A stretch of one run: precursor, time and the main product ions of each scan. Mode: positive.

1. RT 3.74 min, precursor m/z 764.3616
peaks:
- [143.083, 23]
- [171.081, 20]
- [263.140, 28]
- [264.148, 22]
- [313.297, 16]
- [377.181, 16]
- [502.221, 20]
- [722.020, 15]
- [760.767, 17]
- [764.360, 100]

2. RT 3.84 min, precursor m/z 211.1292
peaks:
- [83.020, 6]
- [105.033, 17]
- [126.099, 6]
- [134.982, 8]
- [138.072, 6]
- [149.006, 6]
- [149.059, 100]
- [180.069, 7]
- [192.098, 11]
- [198.047, 6]

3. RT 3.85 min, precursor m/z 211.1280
peaks:
- [84.965, 13]
- [95.049, 8]
- [105.033, 58]
- [125.988, 9]
- [137.090, 9]
- [139.151, 9]
- [145.069, 11]
- [149.062, 100]
- [150.065, 9]
- [166.044, 12]

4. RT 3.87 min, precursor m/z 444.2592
peaks:
- [129.054, 22]
- [173.084, 13]
- [216.126, 34]
- [230.139, 31]
- [233.076, 47]
- [234.083, 14]
- [247.128, 12]
- [299.142, 12]
- [345.075, 12]
- [444.261, 100]

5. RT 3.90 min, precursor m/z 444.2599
peaks:
- [167.098, 17]
- [195.028, 18]
- [216.125, 26]
- [217.126, 23]
- [228.027, 18]
- [230.136, 48]
- [231.143, 15]
- [330.976, 17]
- [397.047, 25]
- [444.260, 100]

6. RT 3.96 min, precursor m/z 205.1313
peaks:
- [142.095, 16]
- [147.003, 19]
- [160.033, 22]
- [163.115, 46]
- [169.077, 22]
- [178.063, 19]
- [178.118, 45]
- [182.065, 17]
- [188.073, 25]
- [205.129, 100]

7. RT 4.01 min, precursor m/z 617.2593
peaks:
- [125.990, 37]
- [231.911, 37]
- [245.938, 57]
- [255.113, 100]
- [301.117, 57]
- [309.958, 39]
- [331.949, 45]
- [391.979, 61]
- [429.034, 39]
- [540.015, 49]

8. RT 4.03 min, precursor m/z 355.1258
peaks:
- [84.084, 20]
- [140.073, 20]
- [173.082, 16]
- [202.963, 20]
- [241.107, 18]
- [282.094, 18]
- [283.112, 27]
- [323.100, 100]
- [324.100, 34]
- [355.123, 82]

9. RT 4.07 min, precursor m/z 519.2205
peaks:
- [184.078, 10]
- [199.027, 39]
- [257.989, 10]
- [303.201, 10]
- [343.187, 94]
- [344.186, 15]
- [359.042, 10]
- [417.078, 10]
- [507.508, 17]
- [519.215, 100]

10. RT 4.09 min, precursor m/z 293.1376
peaks:
- [182.095, 31]
- [197.103, 38]
- [211.086, 44]
- [212.094, 39]
- [213.107, 45]
- [225.101, 44]
- [227.119, 64]
- [267.115, 32]
- [287.138, 53]
- [293.141, 100]

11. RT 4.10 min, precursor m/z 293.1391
peaks:
- [217.119, 17]
- [227.117, 18]
- [237.107, 21]
- [241.127, 23]
- [269.125, 22]
- [271.151, 20]
- [285.124, 26]
- [286.129, 27]
- [287.135, 22]
- [293.139, 100]

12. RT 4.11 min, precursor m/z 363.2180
peaks:
- [134.115, 22]
- [141.071, 24]
- [188.072, 20]
- [226.044, 20]
- [286.927, 22]
- [330.119, 24]
- [350.961, 21]
- [361.157, 19]
- [361.201, 22]
- [363.222, 100]

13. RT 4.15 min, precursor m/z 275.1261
peaks:
- [83.011, 11]
- [125.098, 9]
- [165.090, 9]
- [191.052, 9]
- [193.128, 8]
- [196.027, 9]
- [228.033, 8]
- [232.167, 9]
- [264.052, 14]
- [275.127, 100]

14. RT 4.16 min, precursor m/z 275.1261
peaks:
- [141.093, 14]
- [188.913, 14]
- [206.152, 13]
- [228.042, 25]
- [235.087, 16]
- [250.035, 12]
- [254.110, 18]
- [264.058, 38]
- [266.116, 18]
- [275.125, 100]

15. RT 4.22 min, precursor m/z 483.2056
peaks:
- [191.035, 7]
- [229.054, 10]
- [233.085, 6]
- [251.098, 12]
- [261.082, 21]
- [279.091, 20]
- [297.101, 17]
- [465.200, 56]
- [466.205, 14]
- [483.206, 100]

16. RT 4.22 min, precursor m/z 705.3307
peaks:
- [215.075, 7]
- [233.084, 9]
- [261.078, 11]
- [279.091, 12]
- [297.102, 14]
- [465.196, 49]
- [466.201, 15]
- [483.207, 100]
- [484.210, 32]
- [485.211, 6]

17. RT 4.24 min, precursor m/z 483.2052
peaks:
- [233.078, 18]
- [247.069, 13]
- [261.081, 37]
- [270.087, 20]
- [279.091, 43]
- [297.102, 64]
- [298.105, 15]
- [447.182, 11]
- [465.194, 65]
- [483.207, 100]

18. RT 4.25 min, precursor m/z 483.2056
peaks:
- [136.113, 20]
- [206.111, 19]
- [233.086, 31]
- [261.076, 29]
- [279.095, 27]
- [310.139, 18]
- [318.962, 22]
- [465.196, 36]
- [466.202, 19]
- [483.202, 100]

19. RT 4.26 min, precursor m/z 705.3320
peaks:
- [184.077, 36]
- [370.690, 20]
- [448.190, 19]
- [465.194, 22]
- [466.194, 16]
- [483.205, 100]
- [484.212, 26]
- [552.622, 16]
- [606.146, 20]
- [691.528, 16]

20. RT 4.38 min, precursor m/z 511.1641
peaks:
- [175.043, 13]
- [193.052, 12]
- [229.055, 5]
- [249.080, 3]
- [275.060, 52]
- [276.064, 6]
- [293.071, 100]
- [294.074, 18]
- [311.081, 32]
- [511.164, 57]

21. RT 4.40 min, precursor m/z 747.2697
peaks:
- [187.089, 8]
- [193.053, 12]
- [259.098, 12]
- [275.060, 41]
- [281.079, 13]
- [293.070, 79]
- [311.082, 24]
- [511.160, 100]
- [512.177, 29]
- [744.173, 15]

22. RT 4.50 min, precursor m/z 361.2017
peaks:
- [143.088, 10]
- [147.080, 20]
- [161.094, 14]
- [163.113, 20]
- [184.074, 13]
- [211.067, 19]
- [226.977, 9]
- [241.158, 15]
- [299.141, 15]
- [361.199, 100]

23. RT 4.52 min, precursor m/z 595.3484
peaks:
- [104.106, 9]
- [180.103, 6]
- [184.075, 17]
- [345.183, 26]
- [470.263, 18]
- [471.271, 8]
- [574.314, 14]
- [592.328, 16]
- [593.344, 8]
- [595.351, 100]

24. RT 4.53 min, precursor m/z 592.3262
peaks:
- [86.099, 31]
- [104.105, 21]
- [184.075, 93]
- [285.152, 27]
- [345.180, 54]
- [346.177, 21]
- [470.266, 100]
- [574.317, 40]
- [590.305, 48]
- [592.319, 50]

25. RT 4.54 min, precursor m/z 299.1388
peaks:
- [154.076, 13]
- [173.099, 19]
- [192.115, 12]
- [204.102, 12]
- [208.140, 14]
- [211.130, 15]
- [220.111, 12]
- [225.100, 30]
- [227.068, 14]
- [299.143, 100]

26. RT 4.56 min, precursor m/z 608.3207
peaks:
- [86.098, 20]
- [104.105, 20]
- [124.999, 15]
- [126.968, 14]
- [163.042, 15]
- [184.075, 100]
- [318.196, 23]
- [415.487, 14]
- [451.092, 14]
- [608.314, 52]

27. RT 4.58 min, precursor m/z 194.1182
peaks:
- [89.059, 15]
- [107.050, 13]
- [109.042, 12]
- [135.050, 16]
- [136.052, 15]
- [137.095, 13]
- [147.126, 21]
- [153.070, 17]
- [171.049, 17]
- [194.120, 100]

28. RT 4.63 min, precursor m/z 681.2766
peaks:
- [164.096, 19]
- [207.112, 23]
- [220.059, 18]
- [230.096, 18]
- [289.115, 24]
- [299.107, 20]
- [315.129, 18]
- [649.248, 100]
- [650.266, 23]
- [681.282, 31]

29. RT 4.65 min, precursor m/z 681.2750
peaks:
- [188.069, 15]
- [190.087, 13]
- [205.098, 32]
- [214.084, 20]
- [255.119, 16]
- [299.144, 21]
- [300.107, 13]
- [649.249, 100]
- [650.249, 31]
- [681.279, 39]

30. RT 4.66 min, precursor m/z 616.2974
peaks:
- [124.999, 20]
- [184.074, 100]
- [246.920, 17]
- [297.138, 16]
- [311.951, 17]
- [518.326, 49]
- [536.334, 22]
- [598.324, 23]
- [614.307, 19]
- [616.294, 29]

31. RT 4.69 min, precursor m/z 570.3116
peaks:
- [131.074, 18]
- [179.029, 20]
- [184.074, 100]
- [292.983, 20]
- [311.954, 18]
- [369.008, 20]
- [379.228, 18]
- [472.339, 18]
- [526.517, 28]
- [552.323, 27]

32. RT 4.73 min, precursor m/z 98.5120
peaks:
- [80.992, 14]
- [87.003, 100]
- [95.024, 14]
- [96.009, 69]

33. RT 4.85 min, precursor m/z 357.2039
peaks:
- [197.135, 4]
- [253.202, 6]
- [263.105, 5]
- [271.196, 6]
- [299.205, 6]
- [300.206, 6]
- [317.209, 8]
- [318.242, 5]
- [335.116, 4]
- [357.206, 100]

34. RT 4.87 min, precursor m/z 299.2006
peaks:
- [107.087, 30]
- [159.116, 25]
- [162.128, 26]
- [167.099, 25]
- [173.127, 25]
- [217.119, 27]
- [240.125, 28]
- [253.200, 46]
- [271.203, 26]
- [299.203, 100]

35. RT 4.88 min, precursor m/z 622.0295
peaks:
- [230.927, 3]
- [245.938, 5]
- [351.957, 3]
- [393.975, 4]
- [425.224, 2]
- [478.000, 2]
- [540.006, 10]
- [558.010, 2]
- [619.333, 3]
- [622.031, 100]

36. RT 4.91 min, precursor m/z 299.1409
peaks:
- [155.012, 24]
- [179.070, 24]
- [211.088, 28]
- [211.120, 26]
- [221.119, 27]
- [225.105, 20]
- [239.090, 20]
- [239.127, 21]
- [271.150, 34]
- [299.140, 100]

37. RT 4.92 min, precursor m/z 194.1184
peaks:
- [81.068, 47]
- [83.087, 52]
- [134.062, 39]
- [135.120, 36]
- [138.064, 36]
- [148.969, 52]
- [149.100, 34]
- [163.061, 37]
- [170.060, 50]
- [194.122, 100]

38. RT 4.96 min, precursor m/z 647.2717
peaks:
- [253.096, 36]
- [255.111, 20]
- [299.140, 38]
- [300.138, 19]
- [313.118, 21]
- [329.154, 21]
- [331.126, 24]
- [629.268, 45]
- [630.259, 28]
- [647.268, 100]

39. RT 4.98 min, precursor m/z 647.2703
peaks:
- [241.097, 22]
- [253.098, 15]
- [253.129, 15]
- [271.105, 12]
- [299.138, 66]
- [301.115, 17]
- [313.117, 48]
- [315.131, 12]
- [629.253, 15]
- [647.272, 100]

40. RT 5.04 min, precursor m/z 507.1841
peaks:
- [151.078, 25]
- [154.929, 31]
- [173.099, 26]
- [299.143, 26]
- [315.198, 43]
- [330.179, 35]
- [331.193, 100]
- [425.131, 32]
- [443.150, 50]
- [459.107, 25]

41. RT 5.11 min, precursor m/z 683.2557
peaks:
- [210.080, 27]
- [243.111, 30]
- [299.142, 25]
- [333.144, 100]
- [461.147, 53]
- [529.205, 72]
- [547.215, 32]
- [629.216, 38]
- [647.243, 30]
- [665.243, 26]

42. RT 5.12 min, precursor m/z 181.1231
peaks:
- [93.072, 16]
- [109.102, 14]
- [111.982, 11]
- [121.067, 19]
- [123.081, 17]
- [140.078, 12]
- [141.963, 38]
- [156.146, 12]
- [163.115, 21]
- [181.125, 100]

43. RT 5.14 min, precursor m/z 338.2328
peaks:
- [79.055, 10]
- [113.084, 11]
- [123.116, 11]
- [135.119, 18]
- [155.110, 9]
- [182.091, 12]
- [296.060, 11]
- [313.214, 11]
- [336.097, 11]
- [338.229, 100]

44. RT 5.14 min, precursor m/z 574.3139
peaks:
- [104.109, 33]
- [145.005, 8]
- [184.073, 100]
- [291.063, 11]
- [307.161, 11]
- [415.683, 12]
- [439.269, 11]
- [540.318, 14]
- [558.315, 26]
- [574.310, 70]

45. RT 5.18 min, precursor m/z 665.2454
peaks:
- [187.088, 28]
- [188.071, 41]
- [233.094, 27]
- [315.097, 67]
- [315.135, 100]
- [316.138, 23]
- [319.063, 19]
- [333.103, 46]
- [334.112, 43]
- [443.147, 44]

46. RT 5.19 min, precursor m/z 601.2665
peaks:
- [184.074, 100]
- [209.108, 12]
- [221.149, 14]
- [246.978, 18]
- [321.010, 12]
- [512.236, 13]
- [556.242, 24]
- [563.111, 13]
- [564.109, 15]
- [564.306, 25]

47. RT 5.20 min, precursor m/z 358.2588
peaks:
- [162.108, 12]
- [212.932, 12]
- [226.113, 19]
- [253.068, 16]
- [265.174, 12]
- [271.082, 13]
- [286.004, 12]
- [315.086, 21]
- [351.069, 13]
- [358.264, 100]

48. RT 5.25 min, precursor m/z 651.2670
peaks:
- [188.095, 25]
- [205.096, 28]
- [227.079, 20]
- [255.114, 24]
- [256.118, 19]
- [300.140, 22]
- [302.136, 31]
- [317.115, 25]
- [427.149, 39]
- [651.268, 100]

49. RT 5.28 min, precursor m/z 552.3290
peaks:
- [104.107, 22]
- [175.155, 15]
- [184.073, 82]
- [251.084, 15]
- [268.190, 12]
- [413.238, 15]
- [452.241, 15]
- [534.313, 20]
- [535.326, 16]
- [552.324, 100]

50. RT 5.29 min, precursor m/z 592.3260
peaks:
- [104.108, 23]
- [125.001, 11]
- [184.074, 100]
- [185.083, 9]
- [258.124, 8]
- [416.332, 11]
- [558.319, 7]
- [574.320, 7]
- [590.305, 21]
- [592.320, 72]

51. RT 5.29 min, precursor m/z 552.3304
peaks:
- [95.084, 12]
- [104.105, 24]
- [184.074, 100]
- [405.081, 14]
- [412.209, 24]
- [454.513, 15]
- [503.107, 13]
- [526.991, 17]
- [534.327, 24]
- [552.327, 83]

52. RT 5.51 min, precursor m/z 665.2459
peaks:
- [255.117, 31]
- [315.097, 71]
- [315.133, 44]
- [333.110, 33]
- [443.147, 39]
- [461.154, 42]
- [511.202, 74]
- [512.207, 30]
- [529.213, 100]
- [530.208, 52]

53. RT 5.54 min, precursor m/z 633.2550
peaks:
- [225.104, 19]
- [257.131, 10]
- [299.108, 19]
- [299.140, 100]
- [300.139, 32]
- [427.154, 27]
- [430.164, 19]
- [497.215, 14]
- [574.305, 14]
- [633.255, 33]

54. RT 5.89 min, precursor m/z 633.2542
peaks:
- [205.101, 12]
- [225.104, 17]
- [226.108, 13]
- [255.112, 13]
- [271.145, 26]
- [285.118, 12]
- [299.103, 11]
- [299.139, 56]
- [427.151, 12]
- [633.263, 100]

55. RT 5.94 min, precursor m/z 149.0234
peaks:
- [84.080, 2]
- [105.071, 4]
- [119.091, 5]
- [121.029, 17]
- [149.024, 100]

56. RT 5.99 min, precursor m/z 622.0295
peaks:
- [227.925, 9]
- [247.929, 8]
- [298.126, 13]
- [540.009, 20]
- [582.246, 12]
- [600.247, 11]
- [601.247, 13]
- [619.271, 11]
- [620.402, 10]
- [622.032, 100]

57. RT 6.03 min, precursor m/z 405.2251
peaks:
- [79.053, 7]
- [118.065, 8]
- [121.067, 8]
- [183.064, 9]
- [193.095, 7]
- [200.991, 7]
- [337.340, 7]
- [344.965, 7]
- [403.213, 8]
- [405.228, 100]

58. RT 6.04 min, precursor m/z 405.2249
peaks:
- [95.085, 11]
- [143.081, 12]
- [144.981, 10]
- [149.096, 9]
- [209.087, 10]
- [300.670, 9]
- [354.877, 9]
- [398.485, 11]
- [403.210, 16]
- [405.228, 100]

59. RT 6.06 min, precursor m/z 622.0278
peaks:
- [203.971, 3]
- [206.967, 6]
- [247.930, 3]
- [270.943, 3]
- [308.934, 5]
- [476.001, 4]
- [477.991, 4]
- [540.011, 13]
- [541.012, 3]
- [622.029, 100]

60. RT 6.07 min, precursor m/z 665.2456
peaks:
- [188.071, 29]
- [205.097, 27]
- [233.089, 24]
- [269.093, 27]
- [291.094, 27]
- [315.091, 40]
- [315.133, 100]
- [333.104, 57]
- [529.207, 33]
- [530.213, 27]

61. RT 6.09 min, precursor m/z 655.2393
peaks:
- [307.099, 19]
- [335.142, 17]
- [375.102, 19]
- [405.229, 18]
- [409.152, 18]
- [449.411, 17]
- [450.144, 30]
- [451.150, 100]
- [464.690, 18]
- [655.236, 31]

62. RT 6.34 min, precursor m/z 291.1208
peaks:
- [107.071, 8]
- [165.993, 14]
- [185.115, 14]
- [225.036, 8]
- [234.055, 11]
- [247.216, 9]
- [283.179, 11]
- [289.074, 8]
- [289.225, 10]
- [291.123, 100]

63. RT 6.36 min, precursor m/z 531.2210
peaks:
- [86.094, 7]
- [104.108, 27]
- [124.999, 6]
- [184.072, 91]
- [185.078, 7]
- [309.181, 14]
- [355.187, 35]
- [356.191, 7]
- [485.213, 7]
- [531.219, 100]

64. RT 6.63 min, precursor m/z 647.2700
peaks:
- [85.102, 15]
- [125.130, 15]
- [180.082, 14]
- [299.140, 100]
- [300.144, 16]
- [301.149, 16]
- [315.330, 16]
- [326.125, 19]
- [330.953, 15]
- [587.243, 15]

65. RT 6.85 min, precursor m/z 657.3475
peaks:
- [215.069, 4]
- [229.050, 7]
- [245.085, 4]
- [281.107, 7]
- [299.115, 11]
- [451.214, 12]
- [452.221, 8]
- [469.226, 100]
- [470.228, 28]
- [471.231, 8]

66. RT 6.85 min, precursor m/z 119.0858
peaks:
- [91.054, 7]
- [117.070, 17]
- [119.088, 100]

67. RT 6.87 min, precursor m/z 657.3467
peaks:
- [229.054, 5]
- [233.096, 5]
- [245.088, 9]
- [265.074, 6]
- [299.118, 12]
- [407.204, 6]
- [451.217, 13]
- [452.217, 8]
- [469.226, 100]
- [470.238, 14]

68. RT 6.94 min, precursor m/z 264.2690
peaks:
- [82.064, 55]
- [107.086, 100]
- [109.104, 69]
- [130.890, 92]
- [139.003, 67]
- [159.032, 61]
- [161.130, 55]
- [207.100, 53]
- [207.139, 57]
- [249.175, 51]

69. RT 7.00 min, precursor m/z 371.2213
peaks:
- [109.105, 18]
- [155.086, 14]
- [212.111, 16]
- [218.129, 18]
- [230.879, 20]
- [272.159, 18]
- [292.150, 14]
- [369.213, 20]
- [369.346, 18]
- [371.219, 100]

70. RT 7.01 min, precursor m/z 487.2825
peaks:
- [86.098, 27]
- [104.108, 100]
- [146.982, 21]
- [162.946, 9]
- [285.242, 28]
- [383.099, 8]
- [387.194, 7]
- [431.216, 68]
- [432.218, 21]
- [487.282, 87]

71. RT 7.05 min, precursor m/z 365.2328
peaks:
- [79.052, 12]
- [85.066, 26]
- [127.076, 26]
- [157.091, 12]
- [163.074, 15]
- [189.088, 17]
- [249.147, 13]
- [251.175, 14]
- [296.166, 13]
- [365.229, 100]

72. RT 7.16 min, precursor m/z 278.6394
peaks:
- [104.106, 78]
- [123.081, 53]
- [133.065, 60]
- [135.114, 36]
- [136.931, 66]
- [163.112, 33]
- [166.063, 40]
- [180.958, 62]
- [184.074, 100]
- [240.099, 38]

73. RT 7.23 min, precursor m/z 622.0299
peaks:
- [165.094, 6]
- [184.074, 16]
- [203.192, 5]
- [228.909, 7]
- [395.970, 4]
- [415.976, 11]
- [458.028, 5]
- [540.003, 11]
- [561.234, 6]
- [622.031, 100]

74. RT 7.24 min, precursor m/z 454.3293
peaks:
- [104.106, 46]
- [105.108, 18]
- [184.074, 48]
- [299.274, 13]
- [311.255, 18]
- [395.267, 16]
- [431.747, 15]
- [452.263, 21]
- [452.315, 49]
- [454.327, 100]

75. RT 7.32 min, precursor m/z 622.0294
peaks:
- [180.954, 5]
- [184.074, 5]
- [352.947, 6]
- [361.281, 23]
- [476.003, 8]
- [477.992, 8]
- [540.007, 9]
- [619.282, 8]
- [620.294, 5]
- [622.028, 100]

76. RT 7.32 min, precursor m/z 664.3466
peaks:
- [122.059, 69]
- [152.072, 40]
- [188.092, 83]
- [361.282, 58]
- [393.259, 39]
- [504.303, 43]
- [580.300, 74]
- [628.323, 100]
- [646.341, 42]
- [664.341, 62]

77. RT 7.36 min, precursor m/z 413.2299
peaks:
- [125.000, 11]
- [138.097, 8]
- [259.124, 9]
- [262.110, 8]
- [302.821, 8]
- [357.109, 9]
- [367.121, 11]
- [379.906, 10]
- [410.786, 10]
- [413.233, 100]

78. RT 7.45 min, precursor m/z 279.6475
peaks:
- [86.095, 26]
- [104.107, 17]
- [112.989, 13]
- [118.920, 11]
- [125.001, 36]
- [136.932, 12]
- [166.062, 13]
- [184.074, 93]
- [210.972, 15]
- [240.101, 100]

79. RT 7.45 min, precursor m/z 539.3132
peaks:
- [86.096, 6]
- [125.000, 12]
- [146.982, 3]
- [184.074, 100]
- [337.273, 2]

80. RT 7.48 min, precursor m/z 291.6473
peaks:
- [86.097, 31]
- [104.108, 46]
- [125.001, 34]
- [162.944, 20]
- [181.028, 25]
- [184.074, 89]
- [216.982, 20]
- [240.102, 100]
- [241.109, 19]
- [249.187, 62]

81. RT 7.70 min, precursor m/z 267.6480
peaks:
- [86.095, 18]
- [125.001, 74]
- [131.001, 14]
- [162.948, 15]
- [166.063, 16]
- [180.959, 21]
- [184.074, 100]
- [211.143, 14]
- [240.096, 73]
- [241.103, 23]

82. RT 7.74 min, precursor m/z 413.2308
peaks:
- [82.075, 4]
- [123.040, 5]
- [123.116, 6]
- [184.073, 8]
- [307.207, 12]
- [325.211, 7]
- [346.223, 6]
- [367.093, 5]
- [377.290, 5]
- [413.229, 100]

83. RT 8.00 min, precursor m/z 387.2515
peaks:
- [125.059, 31]
- [126.020, 37]
- [172.979, 18]
- [256.006, 16]
- [257.140, 19]
- [328.897, 21]
- [349.234, 21]
- [368.254, 19]
- [385.235, 45]
- [387.254, 100]

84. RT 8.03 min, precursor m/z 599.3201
peaks:
- [95.086, 11]
- [104.106, 30]
- [121.102, 9]
- [155.010, 16]
- [184.073, 54]
- [339.289, 100]
- [340.297, 29]
- [596.279, 9]
- [596.365, 20]
- [597.360, 9]

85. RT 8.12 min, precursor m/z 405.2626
peaks:
- [105.032, 5]
- [107.084, 3]
- [163.075, 13]
- [184.074, 13]
- [196.078, 3]
- [231.093, 3]
- [253.112, 3]
- [324.661, 4]
- [403.245, 20]
- [405.263, 100]

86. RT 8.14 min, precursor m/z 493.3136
peaks:
- [86.096, 4]
- [104.107, 30]
- [124.999, 7]
- [184.075, 100]
- [185.078, 5]
- [258.103, 3]
- [313.272, 4]
- [478.328, 4]
- [493.315, 39]

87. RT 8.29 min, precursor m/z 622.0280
peaks:
- [104.112, 6]
- [184.074, 19]
- [245.937, 4]
- [247.930, 6]
- [269.942, 11]
- [270.922, 5]
- [296.067, 6]
- [466.697, 5]
- [540.001, 7]
- [622.026, 100]

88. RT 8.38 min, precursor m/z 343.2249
peaks:
- [97.102, 60]
- [121.097, 41]
- [141.071, 41]
- [163.073, 59]
- [184.073, 100]
- [189.163, 54]
- [225.173, 42]
- [303.232, 93]
- [305.186, 50]
- [325.216, 87]

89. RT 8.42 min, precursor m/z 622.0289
peaks:
- [86.097, 8]
- [125.000, 6]
- [184.075, 32]
- [185.073, 6]
- [222.103, 6]
- [283.018, 6]
- [540.028, 8]
- [558.024, 5]
- [620.434, 8]
- [622.031, 100]

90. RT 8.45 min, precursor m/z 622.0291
peaks:
- [104.107, 7]
- [184.074, 66]
- [227.932, 8]
- [269.938, 9]
- [283.019, 20]
- [289.935, 6]
- [342.305, 7]
- [393.967, 7]
- [475.986, 7]
- [622.030, 100]

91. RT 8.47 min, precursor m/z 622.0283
peaks:
- [104.105, 12]
- [125.002, 6]
- [165.089, 6]
- [184.075, 16]
- [283.020, 11]
- [341.309, 8]
- [540.002, 10]
- [558.015, 7]
- [620.364, 6]
- [622.031, 100]

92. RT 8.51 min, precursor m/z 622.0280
peaks:
- [184.074, 64]
- [245.938, 10]
- [267.948, 11]
- [289.941, 11]
- [290.921, 14]
- [321.127, 11]
- [341.310, 11]
- [476.000, 15]
- [620.380, 14]
- [622.032, 100]

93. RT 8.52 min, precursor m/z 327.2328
peaks:
- [119.083, 23]
- [128.061, 20]
- [129.070, 21]
- [145.101, 18]
- [155.083, 16]
- [159.116, 18]
- [173.133, 15]
- [205.123, 14]
- [309.226, 21]
- [327.233, 100]

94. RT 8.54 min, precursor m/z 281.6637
peaks:
- [86.096, 29]
- [104.107, 14]
- [112.994, 17]
- [124.998, 19]
- [162.948, 36]
- [180.956, 15]
- [181.029, 17]
- [184.074, 100]
- [198.962, 13]
- [240.100, 79]

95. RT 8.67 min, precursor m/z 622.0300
peaks:
- [184.075, 42]
- [191.109, 8]
- [226.934, 7]
- [266.011, 6]
- [274.927, 7]
- [341.306, 7]
- [539.991, 7]
- [558.019, 10]
- [620.397, 13]
- [622.030, 100]

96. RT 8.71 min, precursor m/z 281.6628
peaks:
- [104.106, 94]
- [112.991, 47]
- [118.918, 43]
- [136.930, 69]
- [139.032, 38]
- [162.947, 78]
- [167.044, 44]
- [180.957, 43]
- [184.073, 100]
- [210.968, 30]

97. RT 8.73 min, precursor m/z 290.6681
peaks:
- [79.053, 68]
- [99.083, 58]
- [121.100, 81]
- [123.119, 81]
- [124.999, 100]
- [133.101, 68]
- [135.116, 77]
- [165.025, 58]
- [228.981, 64]
- [282.164, 63]

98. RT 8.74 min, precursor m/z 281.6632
peaks:
- [86.105, 30]
- [104.107, 100]
- [105.109, 35]
- [118.920, 29]
- [149.015, 30]
- [167.045, 65]
- [184.074, 90]
- [240.103, 35]
- [246.994, 38]
- [263.173, 28]

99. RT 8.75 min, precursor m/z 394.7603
peaks:
- [104.108, 16]
- [155.007, 12]
- [184.073, 28]
- [291.168, 95]
- [299.674, 100]
- [300.173, 35]
- [300.675, 14]
- [311.182, 15]
- [341.233, 19]
- [393.209, 13]

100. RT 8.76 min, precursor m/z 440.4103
peaks:
- [86.096, 8]
- [184.072, 15]
- [277.210, 10]
- [284.268, 9]
- [340.320, 38]
- [387.324, 13]
- [396.769, 9]
- [405.340, 12]
- [406.354, 11]
- [440.410, 100]

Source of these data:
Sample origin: Homo sapiens
Acquired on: maXis 4G
Preparation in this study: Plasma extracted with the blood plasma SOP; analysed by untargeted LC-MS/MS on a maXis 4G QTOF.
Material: blood plasma
Clinical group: healthy
Project: Nobel twin study blood plasma
Keywords: blood, serum, twins, NAFLD, Cirrhosis
Repository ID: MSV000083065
